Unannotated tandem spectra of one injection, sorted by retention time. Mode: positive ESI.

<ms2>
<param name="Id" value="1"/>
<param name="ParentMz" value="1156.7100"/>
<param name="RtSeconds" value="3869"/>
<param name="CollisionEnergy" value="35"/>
<Mz>797.605 851.569 1087.721 1139.216</Mz>
<relInt>5293 4377 3643 10000</relInt>
</ms2>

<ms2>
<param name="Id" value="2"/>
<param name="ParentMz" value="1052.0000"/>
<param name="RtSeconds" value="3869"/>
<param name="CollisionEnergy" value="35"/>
<Mz>432.391 489.784 536.197 718.160 735.483 785.197 809.491 834.567 915.617 953.773 987.183 987.955 988.974 1010.509 1014.406 1020.702 1034.596</Mz>
<relInt>617 1342 1871 488 916 1891 782 3584 401 581 477 1240 410 2351 1157 10000 1354</relInt>
</ms2>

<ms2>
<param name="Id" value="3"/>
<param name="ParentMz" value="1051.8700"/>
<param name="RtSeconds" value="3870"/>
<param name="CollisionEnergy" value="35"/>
<Mz>275.174 306.190 450.810 512.443 719.284 864.174 896.760 929.606 961.468 969.823 987.182 1000.095 1012.304 1018.458 1033.522 1035.567 1036.359</Mz>
<relInt>570 3943 1034 1467 4771 955 785 2158 7480 8184 3777 9248 4512 2979 951 3223 10000</relInt>
</ms2>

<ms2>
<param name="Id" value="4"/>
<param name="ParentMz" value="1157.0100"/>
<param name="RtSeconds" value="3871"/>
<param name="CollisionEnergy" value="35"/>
<Mz>549.530 561.024 664.362 682.771 683.482 690.541 811.884 815.390 826.069 898.664 943.728 958.463 960.264 989.712 1007.269 1072.803 1079.795 1102.013 1128.140 1131.677 1134.189 1139.641</Mz>
<relInt>4568 1755 1904 801 1204 844 3750 1895 5420 1760 2637 2764 1038 9214 3413 1823 721 2063 6616 10000 880 3643</relInt>
</ms2>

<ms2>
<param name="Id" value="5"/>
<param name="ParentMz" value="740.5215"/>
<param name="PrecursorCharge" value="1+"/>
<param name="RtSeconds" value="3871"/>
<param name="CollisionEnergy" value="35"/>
<Mz>458.494 467.387 498.503 595.253 599.766 600.563 602.435 626.126 628.643 669.475 698.627 699.969 724.220 727.887 729.267</Mz>
<relInt>389 220 243 250 1857 10000 181 140 115 105 167 247 175 658 109</relInt>
</ms2>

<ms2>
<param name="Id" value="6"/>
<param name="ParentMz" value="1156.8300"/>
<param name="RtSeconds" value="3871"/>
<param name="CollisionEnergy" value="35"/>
<Mz>433.457 545.464 682.548 743.387 791.595 948.313 980.008 1087.806 1138.938</Mz>
<relInt>2069 4836 10000 5576 2440 9292 2876 3293 2656</relInt>
</ms2>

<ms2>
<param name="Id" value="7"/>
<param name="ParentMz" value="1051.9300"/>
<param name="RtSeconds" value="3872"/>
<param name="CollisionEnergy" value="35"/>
<Mz>507.400 973.505 1029.939</Mz>
<relInt>10000 2537 8467</relInt>
</ms2>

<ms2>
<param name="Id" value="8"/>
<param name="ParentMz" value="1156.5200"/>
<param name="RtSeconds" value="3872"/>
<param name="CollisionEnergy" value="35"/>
<Mz>551.972 555.309 632.784 643.697 665.604 817.400 823.199 858.274 943.609 960.269 1007.797 1032.976 1070.305 1095.938 1106.590 1118.121 1121.401 1122.354 1127.177 1138.005 1138.668 1139.716</Mz>
<relInt>1085 1226 1278 838 615 897 3274 394 1616 895 971 283 4204 895 3062 672 10000 1078 504 2637 633 864</relInt>
</ms2>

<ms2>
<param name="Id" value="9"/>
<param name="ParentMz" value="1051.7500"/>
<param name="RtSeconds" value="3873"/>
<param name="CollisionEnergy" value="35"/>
<Mz>522.364 593.679 742.787 753.392 769.643 779.460 858.718 859.484 860.120 920.075 929.564 931.526 936.092 984.974 1003.514 1011.819 1021.235 1034.230</Mz>
<relInt>449 2164 584 313 483 1467 1633 1365 997 850 421 555 1262 1434 10000 2006 1289 1234</relInt>
</ms2>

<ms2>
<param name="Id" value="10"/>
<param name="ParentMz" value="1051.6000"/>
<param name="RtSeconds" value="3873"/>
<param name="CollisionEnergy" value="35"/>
<Mz>326.248 507.184 871.423 888.778 929.225 1033.936</Mz>
<relInt>1100 6221 7441 2076 10000 8369</relInt>
</ms2>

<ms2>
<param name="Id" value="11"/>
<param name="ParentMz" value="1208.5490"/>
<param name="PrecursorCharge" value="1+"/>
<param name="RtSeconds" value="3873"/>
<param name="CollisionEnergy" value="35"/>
<Mz>573.291 624.409 625.447 659.576 737.562 793.075 1106.007 1109.721 1112.131 1191.437</Mz>
<relInt>2976 1989 975 1167 1121 875 9268 1318 2424 10000</relInt>
</ms2>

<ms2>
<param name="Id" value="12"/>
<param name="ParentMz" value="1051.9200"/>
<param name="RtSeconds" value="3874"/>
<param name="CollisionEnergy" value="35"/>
<Mz>419.307 520.143 689.103 710.482 803.046 805.528 825.564 839.307 888.581 928.055 977.982 979.587 1015.449 1033.857 1035.181</Mz>
<relInt>3677 2018 3337 2299 1404 2073 3433 4827 1847 6274 1909 10000 7759 3921 1851</relInt>
</ms2>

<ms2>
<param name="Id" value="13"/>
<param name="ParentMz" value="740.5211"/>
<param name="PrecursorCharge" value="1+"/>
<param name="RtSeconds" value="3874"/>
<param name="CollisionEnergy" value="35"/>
<Mz>599.860 600.544 645.229 705.325 710.256</Mz>
<relInt>2008 10000 1631 236 180</relInt>
</ms2>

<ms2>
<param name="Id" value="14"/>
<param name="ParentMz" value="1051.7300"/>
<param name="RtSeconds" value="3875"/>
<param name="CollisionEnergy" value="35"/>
<Mz>423.187 634.508 685.991 690.289 789.318 802.131 888.483 890.713 937.372 968.607 971.214 977.701 1019.414</Mz>
<relInt>2284 7871 5596 1094 4094 4204 9521 3357 3745 10000 1385 4270 1226</relInt>
</ms2>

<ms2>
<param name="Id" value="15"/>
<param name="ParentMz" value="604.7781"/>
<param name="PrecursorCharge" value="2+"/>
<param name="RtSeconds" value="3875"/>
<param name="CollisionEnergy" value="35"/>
<Mz>251.989 375.468 403.117 474.083 507.003 513.647 516.445 530.118 568.676 572.845 585.853 587.263 702.540 761.643 788.492 806.529 911.314 944.242 1043.044</Mz>
<relInt>1450 1016 5352 9165 3472 1238 961 1355 1646 1262 3503 3230 1743 1356 1628 10000 516 2874 2252</relInt>
</ms2>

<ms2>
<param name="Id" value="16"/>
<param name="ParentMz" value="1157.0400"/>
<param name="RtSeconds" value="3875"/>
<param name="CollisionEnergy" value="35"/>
<Mz>349.136 716.250 852.814 906.623 908.174 986.479 1042.338 1076.019 1084.083 1104.381 1107.772 1112.760 1122.995 1138.457 1140.178</Mz>
<relInt>3684 6548 3362 801 933 1323 1460 10000 5576 4292 1471 1471 8003 4045 876</relInt>
</ms2>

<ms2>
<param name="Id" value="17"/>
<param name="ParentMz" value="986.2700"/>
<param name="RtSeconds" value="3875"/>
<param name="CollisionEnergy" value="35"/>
<Mz>419.181 595.520 622.488 632.864 717.382 725.696 792.997 865.031 879.120 906.839 913.255 927.962 942.548 944.145 949.380 950.718 951.419 958.604 963.244 967.443 969.779 978.051</Mz>
<relInt>4351 1609 1456 1150 1312 1361 1680 2900 1429 1920 2220 3291 2549 2057 986 1005 1655 1252 1100 2681 10000 1360</relInt>
</ms2>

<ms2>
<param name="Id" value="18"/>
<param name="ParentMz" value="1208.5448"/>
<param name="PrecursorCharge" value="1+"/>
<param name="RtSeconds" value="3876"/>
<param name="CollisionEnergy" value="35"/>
<Mz>551.666 711.649 787.889 915.440 970.577 974.088 989.790 1066.633 1085.032 1102.265 1119.312 1121.694 1159.866 1163.901 1164.737</Mz>
<relInt>1051 1411 1960 867 1421 617 640 363 340 1301 915 340 1548 5923 10000</relInt>
</ms2>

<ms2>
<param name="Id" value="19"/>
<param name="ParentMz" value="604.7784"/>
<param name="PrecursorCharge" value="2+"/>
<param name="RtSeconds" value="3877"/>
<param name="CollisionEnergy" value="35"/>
<Mz>375.121 403.163 411.324 474.137 498.249 515.502 532.284 546.914 570.537 576.492 586.893 641.627 690.335 717.430 735.492 761.750 771.067 788.641 806.352 944.074 1043.234 1043.901</Mz>
<relInt>3767 9360 792 8340 1164 759 1024 916 523 796 1968 498 640 1599 10000 1222 511 654 9912 732 8594 508</relInt>
</ms2>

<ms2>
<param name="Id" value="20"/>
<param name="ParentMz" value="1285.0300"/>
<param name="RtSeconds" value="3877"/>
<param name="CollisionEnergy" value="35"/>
<Mz>432.304 449.546 644.921 667.330 759.708 796.807 829.840 887.544 978.594 992.620 1131.417 1141.937 1151.895 1153.167 1198.736 1200.994 1217.763 1219.750 1262.597 1263.681 1267.967</Mz>
<relInt>1044 5293 781 2052 2185 1622 1099 2437 1182 1234 2957 7373 3325 6401 4360 1584 1931 2115 10000 1362 4910</relInt>
</ms2>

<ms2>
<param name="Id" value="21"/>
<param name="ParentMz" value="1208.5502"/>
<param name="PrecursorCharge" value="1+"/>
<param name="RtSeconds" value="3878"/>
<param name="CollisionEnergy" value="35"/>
<Mz>613.733 1188.280</Mz>
<relInt>10000 2556</relInt>
</ms2>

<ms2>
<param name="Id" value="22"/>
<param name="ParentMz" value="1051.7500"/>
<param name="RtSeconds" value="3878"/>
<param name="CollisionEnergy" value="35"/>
<Mz>422.911 453.372 761.085 779.612 807.635 833.066 860.048 891.084 921.216 929.502 959.899 1007.139 1012.080 1026.310 1036.886</Mz>
<relInt>681 318 668 352 427 3118 2876 1277 1138 1619 1273 1411 811 10000 1309</relInt>
</ms2>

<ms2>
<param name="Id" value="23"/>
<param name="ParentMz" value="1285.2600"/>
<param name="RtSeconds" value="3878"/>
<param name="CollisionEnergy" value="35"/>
<Mz>669.823 672.709 736.406 763.005 796.057 821.069 1034.854 1061.359 1092.314 1129.818 1155.666 1196.747 1206.381 1222.376 1230.762 1232.682 1255.637 1259.547 1262.325 1264.384 1267.449 1269.924</Mz>
<relInt>2703 1912 1177 1843 1473 1572 1877 3828 1207 1183 1896 2549 3516 1437 1520 2490 1194 7646 6313 10000 3462 4390</relInt>
</ms2>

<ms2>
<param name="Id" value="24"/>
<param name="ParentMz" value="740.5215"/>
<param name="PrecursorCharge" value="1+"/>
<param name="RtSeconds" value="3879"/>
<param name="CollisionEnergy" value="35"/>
<Mz>549.758 599.521 600.179 687.155 694.580 726.549</Mz>
<relInt>139 10000 131 105 142 104</relInt>
</ms2>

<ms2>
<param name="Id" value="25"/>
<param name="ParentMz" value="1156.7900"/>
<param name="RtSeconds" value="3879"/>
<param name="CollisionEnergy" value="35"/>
<Mz>445.797 503.222 603.285 801.561 878.159 904.742 996.641 1050.621 1098.304 1111.075 1134.816 1140.227</Mz>
<relInt>692 1461 501 735 285 519 705 4692 1710 10000 413 818</relInt>
</ms2>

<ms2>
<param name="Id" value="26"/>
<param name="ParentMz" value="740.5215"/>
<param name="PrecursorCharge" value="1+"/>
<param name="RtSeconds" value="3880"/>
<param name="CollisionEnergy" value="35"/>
<Mz>383.172 445.376 479.476 491.233 508.939 513.366 578.025 592.484 594.412 599.664 600.491 635.586 644.120 647.262 654.407 678.404 695.927 704.783 706.635 708.031 723.169 734.482</Mz>
<relInt>207 152 337 187 136 219 267 113 153 2465 10000 169 160 316 264 253 223 144 270 695 186 199</relInt>
</ms2>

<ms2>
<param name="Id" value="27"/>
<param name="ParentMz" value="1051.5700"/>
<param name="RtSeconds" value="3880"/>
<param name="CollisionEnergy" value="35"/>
<Mz>351.938 416.336 441.384 568.638 602.548 650.629 759.663 816.072 889.239 892.577 898.804 902.753 915.366 937.354 979.430 1035.996 1039.021 1047.339</Mz>
<relInt>1076 523 485 1490 930 1555 385 1039 3892 1143 2422 1853 1616 1827 286 10000 663 1753</relInt>
</ms2>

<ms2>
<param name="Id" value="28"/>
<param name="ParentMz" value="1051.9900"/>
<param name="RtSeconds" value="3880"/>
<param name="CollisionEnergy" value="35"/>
<Mz>691.535 898.924 936.640 946.368 1027.217 1027.860 1029.302 1030.246 1031.892 1032.652</Mz>
<relInt>478 1808 2487 10000 2200 1531 6523 1794 4946 1144</relInt>
</ms2>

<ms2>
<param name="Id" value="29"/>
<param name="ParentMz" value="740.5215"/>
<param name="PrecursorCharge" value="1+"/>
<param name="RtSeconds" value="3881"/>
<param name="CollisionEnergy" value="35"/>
<Mz>506.752 599.594 692.227 723.505</Mz>
<relInt>188 10000 216 175</relInt>
</ms2>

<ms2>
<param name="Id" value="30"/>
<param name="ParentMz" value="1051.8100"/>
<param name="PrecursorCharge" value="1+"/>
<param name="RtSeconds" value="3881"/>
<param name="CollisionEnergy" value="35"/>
<Mz>458.415 625.733 716.213 860.950 865.102 965.031 1036.027</Mz>
<relInt>5249 1356 1247 10000 7729 1447 4885</relInt>
</ms2>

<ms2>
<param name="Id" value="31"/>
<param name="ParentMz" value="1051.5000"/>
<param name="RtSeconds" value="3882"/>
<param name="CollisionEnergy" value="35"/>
<Mz>470.224 553.189 654.396 686.547 743.701 782.930 817.055 828.329 832.195 836.478 878.032 912.763 925.000 942.157 953.946 1001.403</Mz>
<relInt>2440 2179 2341 1880 3889 2600 2433 3464 3540 2817 3633 4414 5024 10000 1676 3506</relInt>
</ms2>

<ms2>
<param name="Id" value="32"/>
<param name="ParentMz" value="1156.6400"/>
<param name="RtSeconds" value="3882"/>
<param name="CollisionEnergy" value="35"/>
<Mz>455.686 591.339 639.005 657.219 682.453 812.056 880.324 989.720 1007.675 1034.241 1122.553 1133.301 1134.089</Mz>
<relInt>1071 2040 2585 421 1234 465 838 676 2144 2389 7305 10000 1021</relInt>
</ms2>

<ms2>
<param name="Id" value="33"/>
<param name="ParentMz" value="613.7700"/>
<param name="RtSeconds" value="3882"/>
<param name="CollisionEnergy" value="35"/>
<Mz>250.155 274.160 337.261 338.760 355.115 421.111 434.512 464.207 466.831 481.118 482.411 485.177 495.210 525.427 550.329 555.765 572.775 577.367 579.006 589.190 595.150 600.439</Mz>
<relInt>2118 2815 3879 2131 2161 7485 3762 1560 2263 10000 6343 1400 1857 2467 1486 8862 9219 3911 2040 2245 2157 1396</relInt>
</ms2>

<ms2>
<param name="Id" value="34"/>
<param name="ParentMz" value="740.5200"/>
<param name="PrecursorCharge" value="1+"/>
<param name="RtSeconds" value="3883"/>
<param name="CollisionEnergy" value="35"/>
<Mz>421.664 486.207 559.022 599.539 697.982 708.826</Mz>
<relInt>167 154 308 10000 466 351</relInt>
</ms2>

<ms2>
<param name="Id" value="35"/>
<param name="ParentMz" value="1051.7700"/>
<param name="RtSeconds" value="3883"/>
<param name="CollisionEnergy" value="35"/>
<Mz>293.953 337.276 523.705 693.332 738.811 783.565 809.648 865.866 888.159 956.559 964.795 998.546 1004.940 1023.647 1027.700 1033.816 1042.464</Mz>
<relInt>4673 2460 971 2197 2808 970 2063 3105 2939 2783 3457 3325 7700 1553 4673 10000 5703</relInt>
</ms2>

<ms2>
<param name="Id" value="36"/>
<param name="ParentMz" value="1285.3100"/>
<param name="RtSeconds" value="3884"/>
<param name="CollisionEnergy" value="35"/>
<Mz>355.818 386.653 430.352 548.877 585.240 801.320 880.467 997.328 1042.693 1087.647 1088.469 1151.933 1153.971 1170.894 1172.984 1200.396 1204.582 1239.399 1259.287 1260.709 1264.836</Mz>
<relInt>256 3848 695 641 1963 359 2365 3801 1306 1056 455 875 284 1020 2362 490 1036 388 10000 8008 1786</relInt>
</ms2>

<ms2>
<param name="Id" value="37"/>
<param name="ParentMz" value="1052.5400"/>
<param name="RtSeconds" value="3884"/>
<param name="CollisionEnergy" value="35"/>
<Mz>326.200 491.443 534.125 562.282 570.303 641.389 643.232 717.498 735.456 788.514 806.311 808.580 859.522 869.135 882.462 887.512 968.185 969.255 980.455 1012.327 1016.661 1034.708</Mz>
<relInt>437 1852 411 1190 751 370 415 223 10000 561 3154 248 549 288 367 5469 586 786 193 703 397 695</relInt>
</ms2>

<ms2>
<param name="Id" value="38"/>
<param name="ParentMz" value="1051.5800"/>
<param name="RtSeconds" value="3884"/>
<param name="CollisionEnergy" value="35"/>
<Mz>326.372 617.568 685.645 686.421 745.196 765.431 811.498 827.159 860.320 898.940 905.558 911.418 921.143 922.452 986.188 1032.894 1036.375</Mz>
<relInt>1091 848 703 2798 1141 2067 414 330 1708 1421 329 376 748 329 434 10000 1417</relInt>
</ms2>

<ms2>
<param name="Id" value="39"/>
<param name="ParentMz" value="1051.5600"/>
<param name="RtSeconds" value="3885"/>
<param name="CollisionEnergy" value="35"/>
<Mz>326.160 597.195 739.457 756.850 809.646 823.224 888.169 894.523 952.142 958.225 991.110 1003.632 1013.412 1034.736 1035.400 1037.611</Mz>
<relInt>1176 2499 1582 3342 931 1008 4312 10000 3145 3091 3152 2397 1305 1116 2517 7891</relInt>
</ms2>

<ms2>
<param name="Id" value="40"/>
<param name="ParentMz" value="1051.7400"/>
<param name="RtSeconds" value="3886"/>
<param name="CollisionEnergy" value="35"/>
<Mz>439.172 462.301 655.523 734.550 742.351 751.542 809.301 868.375 890.924 937.339 988.896 999.626 1005.232 1015.515 1028.492</Mz>
<relInt>670 1692 740 1108 5967 2271 2395 2268 3882 2539 3425 619 2303 10000 2781</relInt>
</ms2>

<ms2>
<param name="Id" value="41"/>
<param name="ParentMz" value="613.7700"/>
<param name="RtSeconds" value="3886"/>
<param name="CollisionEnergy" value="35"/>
<Mz>272.332 299.221 482.695 587.360 603.667</Mz>
<relInt>1783 1940 5479 10000 1241</relInt>
</ms2>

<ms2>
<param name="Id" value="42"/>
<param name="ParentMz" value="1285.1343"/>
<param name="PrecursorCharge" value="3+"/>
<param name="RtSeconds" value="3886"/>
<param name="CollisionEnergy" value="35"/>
<Mz>1259.516 1350.092 1412.748 1458.360 1492.291 1496.226 1521.317 1813.298 1830.805 1870.320 1876.616 1909.724 1923.984 1941.521 1952.572 1968.740 1979.643 1981.559 1990.823 1992.238 1993.553 1999.092</Mz>
<relInt>3691 4019 5054 3630 2661 3125 3906 3093 5137 5244 7358 6221 4060 4363 3081 4014 10000 5298 3713 4949 4265 2639</relInt>
</ms2>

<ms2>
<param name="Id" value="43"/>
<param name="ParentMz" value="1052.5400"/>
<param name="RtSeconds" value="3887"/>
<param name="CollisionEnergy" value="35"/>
<Mz>455.527 491.375 562.231 570.552 572.378 641.567 643.437 661.420 735.306 770.678 788.475 806.264 809.575 816.907 869.320 887.533 905.720 921.116 1010.724 1026.957 1034.794 1035.653</Mz>
<relInt>515 2717 1418 349 790 272 284 670 10000 325 1088 1743 399 333 238 4312 1432 281 295 1448 701 305</relInt>
</ms2>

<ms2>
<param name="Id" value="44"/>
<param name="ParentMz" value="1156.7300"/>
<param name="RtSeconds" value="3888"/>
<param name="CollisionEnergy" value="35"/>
<Mz>483.275 562.324 583.342 600.443 601.403 626.654 682.634 685.274 711.809 730.982 820.858 827.296 865.718 876.596 908.335 960.818 1007.540 1065.502 1089.749 1095.143 1112.767 1137.793</Mz>
<relInt>2161 2352 1808 693 628 1731 2678 1758 1472 3721 992 1096 1241 3611 730 1439 10000 2920 1138 2686 2228 5049</relInt>
</ms2>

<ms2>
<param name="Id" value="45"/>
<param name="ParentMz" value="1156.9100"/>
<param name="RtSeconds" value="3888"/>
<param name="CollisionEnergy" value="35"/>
<Mz>409.333 443.076 449.069 523.217 654.841 662.789 665.545 685.447 712.191 815.735 908.605 942.911 989.559 991.540 1007.604 1047.605 1062.422 1074.049 1105.252 1108.043 1123.661 1139.491</Mz>
<relInt>1935 1060 5190 895 3933 2749 1273 2148 654 2408 2612 1907 5444 1505 10000 3096 3804 728 3152 1737 7954 7280</relInt>
</ms2>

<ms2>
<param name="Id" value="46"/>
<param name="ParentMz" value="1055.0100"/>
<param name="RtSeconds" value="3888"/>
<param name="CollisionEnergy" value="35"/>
<Mz>441.529 731.103 737.235 807.155 808.485 832.764 843.456 850.614 860.191 889.107 930.345 931.701 939.295 956.426 957.462 986.663 995.784 996.526 1005.241 1013.706 1019.495 1036.606</Mz>
<relInt>1455 2228 9297 1332 2615 1638 3152 1996 2173 5483 2203 2007 10000 2201 5239 1920 5195 2820 4028 1372 2598 2252</relInt>
</ms2>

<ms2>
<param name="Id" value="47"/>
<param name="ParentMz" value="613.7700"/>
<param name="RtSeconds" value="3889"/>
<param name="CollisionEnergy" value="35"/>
<Mz>261.268 271.136 275.738 294.125 368.415 387.651 438.383 453.288 467.506 471.909 491.539 492.194 518.131 531.266 550.118 552.476 571.579 591.298 592.489 595.570 596.467 604.430</Mz>
<relInt>7539 5059 3254 3179 5571 1677 1467 3889 3022 4167 3247 4641 2393 1694 3496 7896 2483 10000 5645 3977 4985 4050</relInt>
</ms2>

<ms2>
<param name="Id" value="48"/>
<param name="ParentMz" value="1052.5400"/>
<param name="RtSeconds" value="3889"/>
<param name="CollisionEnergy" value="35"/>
<Mz>392.086 425.789 471.286 491.260 542.190 562.362 570.389 595.283 633.051 735.380 743.132 750.360 788.416 790.494 806.659 864.338 869.371 887.414 888.721 915.893 970.941 1034.578</Mz>
<relInt>346 776 329 1757 460 429 990 321 279 10000 433 220 645 241 1426 424 381 3320 458 591 601 726</relInt>
</ms2>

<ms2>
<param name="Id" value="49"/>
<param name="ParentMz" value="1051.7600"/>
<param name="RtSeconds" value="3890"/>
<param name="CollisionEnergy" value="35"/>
<Mz>505.363 610.975 635.609 713.076 714.037 724.891 742.794 859.796 861.587 878.360 880.147 888.706 891.782 898.682 900.785 919.809 920.678 993.944 1005.734 1017.344 1033.164 1042.578</Mz>
<relInt>1360 2195 6499 1110 2083 1635 2803 7026 1896 1058 2120 3655 5845 3420 2512 1829 8262 989 10000 2078 2803 4097</relInt>
</ms2>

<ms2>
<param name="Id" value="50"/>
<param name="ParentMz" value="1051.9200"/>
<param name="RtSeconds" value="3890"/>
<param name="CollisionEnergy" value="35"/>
<Mz>311.304 338.204 798.299 887.577 999.128 1030.963 1033.535 1035.380 1037.339</Mz>
<relInt>2278 570 575 2174 870 10000 1932 1764 972</relInt>
</ms2>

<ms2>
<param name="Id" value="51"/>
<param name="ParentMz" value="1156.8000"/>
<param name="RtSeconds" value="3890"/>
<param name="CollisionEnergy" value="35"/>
<Mz>454.972 583.406 666.485 716.389 743.826 881.565 955.225 1052.769 1057.725 1082.047 1138.300</Mz>
<relInt>1951 5078 2949 1730 1703 3044 3074 10000 4922 1226 2128</relInt>
</ms2>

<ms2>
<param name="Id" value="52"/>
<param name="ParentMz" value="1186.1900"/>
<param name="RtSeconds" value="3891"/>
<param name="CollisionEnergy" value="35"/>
<Mz>633.227 637.671 737.007 834.631 1004.686 1006.957 1020.515 1058.978 1077.527 1111.682 1112.756 1148.602 1152.645 1154.897 1160.055 1163.479 1165.167 1169.370</Mz>
<relInt>1936 1201 3018 1145 657 1995 2493 1624 510 1164 1005 9180 3845 657 10000 1034 704 9009</relInt>
</ms2>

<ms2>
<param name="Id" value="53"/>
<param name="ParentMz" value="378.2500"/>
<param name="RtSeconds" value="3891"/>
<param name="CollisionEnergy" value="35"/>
<Mz>111.021 118.906 123.016 132.131 140.934 144.904 183.078 193.163 197.837 217.229 227.183 289.180 290.288 301.092 305.222 321.259 342.206 343.150 347.423 360.330 361.164 366.037</Mz>
<relInt>2310 1163 1504 986 2083 5171 1671 948 1848 1503 1661 2048 1857 1726 10000 9868 2386 3926 2883 9629 4802 2222</relInt>
</ms2>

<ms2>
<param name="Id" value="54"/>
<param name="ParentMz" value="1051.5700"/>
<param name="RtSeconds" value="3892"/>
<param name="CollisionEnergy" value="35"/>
<Mz>664.726 784.495 791.631 885.402 922.776 1035.348</Mz>
<relInt>1137 6353 1254 1392 8818 10000</relInt>
</ms2>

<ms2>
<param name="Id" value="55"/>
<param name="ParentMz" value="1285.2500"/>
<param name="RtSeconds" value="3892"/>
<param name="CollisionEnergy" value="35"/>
<Mz>487.273 507.795 556.242 589.328 602.447 720.268 731.324 742.866 788.025 881.686 911.125 1039.437 1054.600 1096.640 1098.302 1175.598 1220.773 1222.577 1241.605 1266.470</Mz>
<relInt>1461 2495 1320 1154 1738 3296 2328 949 1467 1771 4446 964 743 967 1989 436 10000 1205 9956 1151</relInt>
</ms2>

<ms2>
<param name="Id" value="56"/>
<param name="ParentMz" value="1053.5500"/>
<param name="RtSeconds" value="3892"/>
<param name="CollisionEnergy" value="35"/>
<Mz>453.169 491.254 562.161 570.642 709.808 717.204 735.459 736.515 749.885 770.633 789.358 806.471 807.733 849.589 870.602 887.132 888.401 895.916 901.485 906.312 956.118 1035.784</Mz>
<relInt>499 520 1617 582 626 839 5332 10000 936 728 1160 1126 1584 473 605 1073 6895 738 448 584 1410 561</relInt>
</ms2>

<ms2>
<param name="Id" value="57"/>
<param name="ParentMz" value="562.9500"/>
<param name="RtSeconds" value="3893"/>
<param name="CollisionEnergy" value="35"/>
<Mz>251.993 296.179 329.165 377.121 388.069 416.833 420.319 432.291 435.239 456.932 463.092 475.467 489.471 492.407 505.257 509.319 526.638 527.322 534.406 544.816 545.523 546.650</Mz>
<relInt>2216 2301 3701 2793 2681 2336 2294 1781 10000 2360 2515 2583 2903 2822 3320 1852 5312 2089 3120 4512 8081 2549</relInt>
</ms2>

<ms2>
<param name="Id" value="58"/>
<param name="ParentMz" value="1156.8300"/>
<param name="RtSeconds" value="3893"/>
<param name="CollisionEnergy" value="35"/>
<Mz>455.376 589.181 600.809 672.456 682.447 754.887 840.697 899.797 905.545 910.882 968.210 983.970 1057.514 1133.960</Mz>
<relInt>1979 5552 6504 7495 5293 3455 2065 2155 1439 3953 10000 2357 1445 2937</relInt>
</ms2>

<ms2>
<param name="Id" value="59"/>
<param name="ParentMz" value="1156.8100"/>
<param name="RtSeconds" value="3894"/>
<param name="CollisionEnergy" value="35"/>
<Mz>583.537 625.332 681.822 898.581 942.471 993.276 1007.484 1016.234 1071.222 1094.571 1096.043 1120.125 1122.298 1138.578</Mz>
<relInt>1024 1243 1190 1814 1870 3699 1733 8101 4785 1235 2114 1281 3206 10000</relInt>
</ms2>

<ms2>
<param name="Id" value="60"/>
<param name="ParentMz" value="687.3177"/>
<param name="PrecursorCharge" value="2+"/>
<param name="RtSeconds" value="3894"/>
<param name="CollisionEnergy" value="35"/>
<Mz>350.265 424.786 469.090 509.351 560.573 568.237 570.785 571.449 590.817 604.699 607.316 638.941 669.465 678.298 691.457 735.254 761.470 806.362 834.888 905.676 914.586 1208.695</Mz>
<relInt>8887 1411 4451 1537 1592 4302 1268 1907 2200 2864 1136 3850 3022 3904 2405 5820 1926 10000 2087 2507 2125 2292</relInt>
</ms2>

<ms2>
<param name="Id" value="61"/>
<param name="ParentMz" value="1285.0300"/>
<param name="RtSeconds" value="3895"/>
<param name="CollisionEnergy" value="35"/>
<Mz>757.862 858.507 859.302 1255.456 1264.935</Mz>
<relInt>4382 4709 10000 3052 5342</relInt>
</ms2>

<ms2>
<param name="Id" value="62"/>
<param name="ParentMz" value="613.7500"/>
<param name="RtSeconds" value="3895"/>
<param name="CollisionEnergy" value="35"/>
<Mz>373.396 381.097 399.252 400.451 416.401 430.720 438.425 451.532 498.337 501.459 515.615 527.520 531.053 536.856 540.597 542.014 547.760 567.514 576.250 577.409 591.613 595.133</Mz>
<relInt>2798 2125 2328 2156 2413 2905 4177 3721 4299 2228 2327 1813 4727 2252 2178 2395 2991 3369 2605 3608 6084 10000</relInt>
</ms2>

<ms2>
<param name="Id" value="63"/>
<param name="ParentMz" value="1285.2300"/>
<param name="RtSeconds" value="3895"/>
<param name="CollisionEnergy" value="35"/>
<Mz>813.400 822.562 875.343 891.947 976.394 1038.792 1125.702 1151.984 1200.785 1203.701 1248.930 1251.978 1252.932 1256.612 1257.655 1258.558 1259.805 1260.646</Mz>
<relInt>1175 1035 1719 927 3491 1479 2751 2008 583 1527 6201 1796 927 1151 10000 4775 2217 1388</relInt>
</ms2>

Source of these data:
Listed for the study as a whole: food metagenome, blank sample
MS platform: LTQ-FT (Thermo Fisher Scientific)
Sample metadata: food: Cheeses (processed); organism: food metagenome
Study: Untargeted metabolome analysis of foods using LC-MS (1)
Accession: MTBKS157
